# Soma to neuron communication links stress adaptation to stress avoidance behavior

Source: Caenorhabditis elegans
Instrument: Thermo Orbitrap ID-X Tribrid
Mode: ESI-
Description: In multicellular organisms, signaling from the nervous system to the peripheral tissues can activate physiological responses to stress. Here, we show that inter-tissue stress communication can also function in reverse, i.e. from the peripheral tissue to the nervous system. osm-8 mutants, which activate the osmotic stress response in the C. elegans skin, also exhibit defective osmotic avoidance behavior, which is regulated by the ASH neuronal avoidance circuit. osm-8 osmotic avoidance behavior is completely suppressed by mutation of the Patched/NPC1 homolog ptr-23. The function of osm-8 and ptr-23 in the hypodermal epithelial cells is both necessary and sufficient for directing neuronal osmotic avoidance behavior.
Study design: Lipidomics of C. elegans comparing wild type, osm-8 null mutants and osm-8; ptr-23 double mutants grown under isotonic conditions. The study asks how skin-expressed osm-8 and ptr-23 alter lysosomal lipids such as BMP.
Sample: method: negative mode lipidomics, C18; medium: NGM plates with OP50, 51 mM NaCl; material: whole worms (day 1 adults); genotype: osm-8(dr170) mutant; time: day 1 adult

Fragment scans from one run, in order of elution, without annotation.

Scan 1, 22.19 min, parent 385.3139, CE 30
{385.312|60 369.283|100 252.774|47 163.938|42}

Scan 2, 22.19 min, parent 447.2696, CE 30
{365.271|64 283.266|100 269.022|40 247.188|41 216.829|48 101.862|43 72.967|40 59.014|38}

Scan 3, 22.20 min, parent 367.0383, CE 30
{308.972|21 284.271|21 203.034|49 168.123|17 121.029|100 62.893|22}

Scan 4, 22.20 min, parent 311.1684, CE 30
{311.170|71 267.197|53 223.207|100 176.946|28 83.025|37}

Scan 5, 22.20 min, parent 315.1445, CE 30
{255.234|63 110.891|52 61.988|93 59.014|100}

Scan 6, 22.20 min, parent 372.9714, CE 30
{287.921|11 178.975|12 143.992|17 127.001|18 103.882|11 61.988|100 59.014|18 53.930|12}

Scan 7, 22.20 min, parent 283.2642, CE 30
{283.347|1 283.264|100}

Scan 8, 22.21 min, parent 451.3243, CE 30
{329.274|10 173.024|10 121.030|100 59.013|10}

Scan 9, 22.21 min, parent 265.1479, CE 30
{265.149|35 203.110|10 121.029|100 79.323|11}

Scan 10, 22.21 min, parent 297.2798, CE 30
{297.281|100 121.030|79}

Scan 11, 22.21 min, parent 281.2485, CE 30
{281.249|100 116.972|3}

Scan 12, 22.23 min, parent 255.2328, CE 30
{255.233|100 255.205|3}

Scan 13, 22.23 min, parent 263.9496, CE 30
{193.606|96 183.798|85 170.696|93 77.538|94 59.014|100}

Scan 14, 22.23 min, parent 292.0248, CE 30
{248.202|54 193.160|16 61.988|100 59.014|34}

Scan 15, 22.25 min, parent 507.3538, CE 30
{145.452|17 103.208|20 90.856|19 81.588|23 59.014|100}

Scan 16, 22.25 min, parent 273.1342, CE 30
{273.136|100 223.520|47 179.521|48 112.519|55 111.656|54 63.410|58 60.983|58}

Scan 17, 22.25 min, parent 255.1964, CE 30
{255.233|100 255.204|2}

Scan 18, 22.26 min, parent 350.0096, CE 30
{286.904|18 224.953|18 121.030|100 61.988|19 61.940|16 59.014|53}

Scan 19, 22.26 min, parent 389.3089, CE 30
{59.014|100}

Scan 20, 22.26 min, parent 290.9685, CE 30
{196.253|2 195.005|3 127.002|4 61.988|100 59.014|10}

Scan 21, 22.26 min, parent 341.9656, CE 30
{149.566|11 112.985|100 106.675|11 97.658|11 61.988|16 61.893|12}

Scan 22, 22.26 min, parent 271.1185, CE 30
{271.119|100 238.871|76 95.880|71 59.014|74}

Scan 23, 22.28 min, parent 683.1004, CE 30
{162.431|100 86.464|94}

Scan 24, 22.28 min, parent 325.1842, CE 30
{325.184|100 313.115|28 202.783|24 171.036|22 162.176|26 108.069|22 61.988|27 59.014|23}

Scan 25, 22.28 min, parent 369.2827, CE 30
{369.283|100 141.017|27 135.117|20 99.009|34 61.988|26 59.014|26}

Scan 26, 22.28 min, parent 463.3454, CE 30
{283.263|100 155.513|17 147.461|17 133.723|19 123.548|16 84.860|21 67.122|16 59.014|42}

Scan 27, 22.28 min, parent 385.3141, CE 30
{385.315|100 369.285|78 115.079|42 109.135|45 75.889|39}

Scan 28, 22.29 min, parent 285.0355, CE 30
{273.696|7 272.203|7 203.032|40 200.969|7 133.931|6 121.029|100 59.014|29}

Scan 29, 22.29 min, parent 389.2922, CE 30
{59.014|100}

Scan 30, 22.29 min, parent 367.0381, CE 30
{284.268|28 203.034|57 161.100|16 141.018|23 128.982|16 121.979|16 121.030|100}
